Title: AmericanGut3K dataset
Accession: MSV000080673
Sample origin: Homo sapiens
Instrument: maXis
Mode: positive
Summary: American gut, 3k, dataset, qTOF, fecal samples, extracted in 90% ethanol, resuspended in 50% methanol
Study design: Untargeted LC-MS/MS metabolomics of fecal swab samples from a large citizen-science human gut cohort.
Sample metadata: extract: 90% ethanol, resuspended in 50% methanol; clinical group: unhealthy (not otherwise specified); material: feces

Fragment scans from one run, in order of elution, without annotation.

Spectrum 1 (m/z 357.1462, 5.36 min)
strong (>30%): 357.1465
medium (5-30%): 77.0058 144.0651 185.1017 187.0807 238.1028 273.2443 280.9565 326.1442 332.1963 333.2011 341.2402 355.0490 355.2512
weak (<5%): 103.0552 123.0871 191.1113 245.9307 316.1569

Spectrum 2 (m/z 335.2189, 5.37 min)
strong (>30%): 335.2191
medium (5-30%): 95.0868 119.0833 120.0821 121.0687 151.0908 198.9285 214.1140 220.0309 289.2838 333.2115
weak (<5%): 135.0019 177.0905 253.2091 266.0784 277.1396 280.1163 333.1443

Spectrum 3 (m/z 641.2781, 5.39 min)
strong (>30%): 639.2930 641.2784
medium (5-30%): 117.0712 143.0827 145.1037 155.0629 157.1106 199.1440 259.1711 344.1446 386.0932 389.1762 443.4919 484.2847 522.2448 525.2374 538.2152 579.2689 581.2580 582.2687 595.9222 602.3768

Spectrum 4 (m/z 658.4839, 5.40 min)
strong (>30%): 117.0918 175.1333
medium (5-30%): 98.9849 99.0794 118.0962 129.0723 145.0985 163.0379 164.0107 168.0361 213.0907 267.1808 291.2139 293.0396 295.1559 345.1258 357.1477 385.2175 523.4036 595.3145 655.3331 656.3458

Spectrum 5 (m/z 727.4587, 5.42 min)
strong (>30%): 415.2845
medium (5-30%): 335.2194 357.2773 358.2781 416.2876 431.2429 433.2851 526.8167 725.3331
weak (<5%): 159.1165 175.1133 243.2174 303.2055 335.1709 371.1445 375.2971 375.3327 397.2647 410.3277 531.2640 668.1009 685.6949

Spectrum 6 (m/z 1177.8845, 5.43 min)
strong (>30%): 357.2793 358.2838 785.5953
medium (5-30%): 375.2868 786.5921 787.5900
weak (<5%): 195.1362 243.1776 243.2068 339.2701 359.2925 767.5842

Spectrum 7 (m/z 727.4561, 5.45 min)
strong (>30%): 335.2166 415.2823
medium (5-30%): 126.0239 193.0888 215.1478 285.1883 304.1480 333.1996 333.2987 337.2465 357.2827 358.2782 359.2957 371.1704 376.3022 379.1634 407.3318 416.2836 433.2947 667.3317 704.2844 725.3334

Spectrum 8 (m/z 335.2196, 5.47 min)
strong (>30%): 335.2166
medium (5-30%): 95.0473 103.0755 111.0448 111.0812 148.0850 176.0817 219.1410 294.2587 313.6645 333.1687 333.2055
weak (<5%): 88.0448 164.0805 179.1438 216.1408 219.0053 219.1711 313.1497

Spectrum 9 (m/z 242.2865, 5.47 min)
strong (>30%): 242.2833
medium (5-30%): 85.0995 95.0869 105.0482 181.1568

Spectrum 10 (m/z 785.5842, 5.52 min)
strong (>30%): 357.2778
medium (5-30%): 181.1232 215.1798 355.2602 358.2851 373.2710 375.2914 376.3054 743.4333 767.5756 783.3390 785.5934
weak (<5%): 161.1340 163.1503 187.1503 263.2003 295.2045 374.2755 395.2096 725.3282 744.4147 761.4441

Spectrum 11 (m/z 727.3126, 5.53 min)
strong (>30%): 415.2814 416.2802 727.3112
medium (5-30%): 199.0973 225.1656 228.1020 237.1055 285.1841 334.2093 335.2303 337.2258 371.1816 413.2771 414.2642 605.2942 607.2610 646.3309 665.3130 667.2933 706.3681 725.3416 725.5031

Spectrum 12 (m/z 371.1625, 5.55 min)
strong (>30%): 371.1647
medium (5-30%): 79.0123 167.1096 200.0997 201.1657 213.1647 224.1654 226.9617 227.0894 243.1749 247.1585 262.9358 269.2694 271.8399 292.2335 337.2500 337.3436 347.0286 349.0012 351.1973 355.2650 358.0050
